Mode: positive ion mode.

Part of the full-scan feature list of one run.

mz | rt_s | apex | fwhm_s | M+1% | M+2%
322.289 | 948 | 3.7e1 | 5 | - | -
568.553 | 948 | 1.3e2 | 7 | - | -
466.415 | 948 | 1.1e2 | 8 | - | -
498.383 | 948 | 1.0e2 | 21 | - | -
495.450 | 948 | 9.6e1 | 19 | - | -
543.429 | 948 | 8.0e1 | 17 | - | -
609.586 | 948 | 7.2e1 | 14 | - | -
515.409 | 948 | 6.6e1 | 6 | - | -
676.646 | 948 | 6.6e1 | 6 | - | -
693.604 | 948 | 6.5e1 | 5 | - | -
398.204 | 948 | 3.5e1 | 3 | - | -
584.477 | 949 | 1.2e2 | 6 | - | -
593.556 | 949 | 9.9e1 | 6 | - | -
612.522 | 949 | 9.8e1 | 5 | - | -
664.636 | 949 | 7.9e1 | 9 | - | -
746.535 | 949 | 7.9e1 | 5 | - | -
473.362 | 949 | 6.3e1 | 6 | - | -
407.327 | 949 | 5.4e1 | 8 | - | -
732.529 | 949 | 4.5e1 | 4 | - | -
354.177 | 949 | 3.9e1 | 6 | - | -
472.365 | 949 | 3.8e1 | 14 | - | -
494.801 | 949 | 3.5e1 | 8 | - | -
632.588 | 949 | 1.2e2 | 3 | - | -
937.550 | 949 | 8.9e1 | 10 | - | -
476.403 | 949 | 7.9e1 | 14 | - | -
451.387 | 949 | 7.1e1 | 3 | - | -
461.370 | 949 | 6.5e1 | 4 | - | -
630.458 | 949 | 5.4e1 | 4 | - | -
790.563 | 949 | 5.3e1 | 14 | - | -
352.296 | 949 | 4.0e1 | 4 | - | -
409.925 | 949 | 3.5e1 | 7 | - | -
539.514 | 950 | 1.3e2 | 23 | - | -
658.494 | 950 | 1.3e2 | 5 | - | -
521.461 | 950 | 1.2e2 | 7 | - | -
478.424 | 950 | 8.3e1 | 6 | - | -
467.420 | 950 | 8.0e1 | 7 | - | -
698.596 | 950 | 6.9e1 | 10 | - | -
670.587 | 950 | 6.9e1 | 5 | - | -
623.498 | 950 | 5.2e1 | 3 | - | -
245.879 | 950 | 5.0e1 | 7 | - | -
528.534 | 950 | 4.5e1 | 4 | - | -
539.408 | 950 | 3.8e1 | 4 | - | -
780.495 | 950 | 3.3e1 | 4 | - | -
608.586 | 950 | 1.3e2 | 23 | - | -
498.485 | 950 | 1.3e2 | 54 | - | -
477.395 | 950 | 8.4e1 | 13 | - | -
635.595 | 950 | 8.1e1 | 7 | - | -
652.642 | 950 | 7.6e1 | 4 | - | -
637.624 | 950 | 7.2e1 | 5 | - | -
436.363 | 950 | 6.4e1 | 9 | - | -
678.648 | 950 | 6.1e1 | 4 | - | -
397.330 | 950 | 5.3e1 | 14 | - | -
407.919 | 950 | 3.3e1 | 7 | - | -
547.476 | 951 | 1.1e2 | 13 | - | -
660.609 | 951 | 9.6e1 | 7 | 67 | -
485.364 | 951 | 9.4e1 | 5 | - | -
481.428 | 951 | 9.2e1 | 4 | - | -
182.962 | 951 | 9.1e1 | 4 | - | -
491.414 | 951 | 8.9e1 | 29 | - | -
425.362 | 951 | 8.6e1 | 24 | - | -
674.629 | 951 | 7.7e1 | 6 | - | -
676.634 | 951 | 7.4e1 | 3 | - | -
408.346 | 951 | 6.7e1 | 18 | - | -
462.387 | 951 | 6.0e1 | 24 | - | -
456.437 | 951 | 5.9e1 | 10 | - | -
313.232 | 951 | 5.7e1 | 5 | - | -
542.432 | 951 | 1.2e2 | 3 | - | -
454.362 | 951 | 1.2e2 | 2 | - | -
533.461 | 951 | 1.1e2 | 17 | - | -
616.445 | 951 | 8.2e1 | 14 | - | -
617.555 | 951 | 7.0e1 | 8 | - | -
575.406 | 951 | 6.8e1 | 3 | - | -
291.247 | 951 | 5.9e1 | 10 | - | -
528.526 | 951 | 5.6e1 | 13 | - | -
415.289 | 951 | 4.9e1 | 2 | - | -
460.362 | 951 | 4.7e1 | 6 | - | -
665.662 | 951 | 3.5e1 | 2 | - | -
322.293 | 951 | 3.4e1 | 4 | - | -
605.553 | 952 | 1.1e2 | 8 | - | -
455.378 | 952 | 1.0e2 | 5 | - | -
335.274 | 952 | 9.2e1 | 7 | - | -
141.984 | 952 | 8.8e1 | 9 | - | -
490.418 | 952 | 8.8e1 | 12 | - | -
479.417 | 952 | 8.6e1 | 8 | - | -
447.355 | 952 | 7.8e1 | 4 | - | -
427.374 | 952 | 5.2e1 | 3 | - | -
141.959 | 952 | 3.6e1 | 6 | - | -
653.659 | 952 | 3.3e1 | 4 | - | -
452.398 | 952 | 1.2e2 | 8 | - | -
636.612 | 952 | 1.2e2 | 15 | - | -
544.464 | 952 | 1.0e2 | 10 | - | -
607.564 | 952 | 1.0e2 | 7 | - | -
451.377 | 952 | 8.6e1 | 3 | - | -
450.382 | 952 | 7.3e1 | 6 | - | -
411.346 | 952 | 6.6e1 | 4 | - | -
471.348 | 952 | 5.6e1 | 13 | - | -
710.596 | 952 | 5.3e1 | 5 | - | -
353.279 | 952 | 4.8e1 | 17 | - | -
419.326 | 952 | 4.8e1 | 4 | - | -
678.230 | 952 | 4.3e1 | 13 | - | -
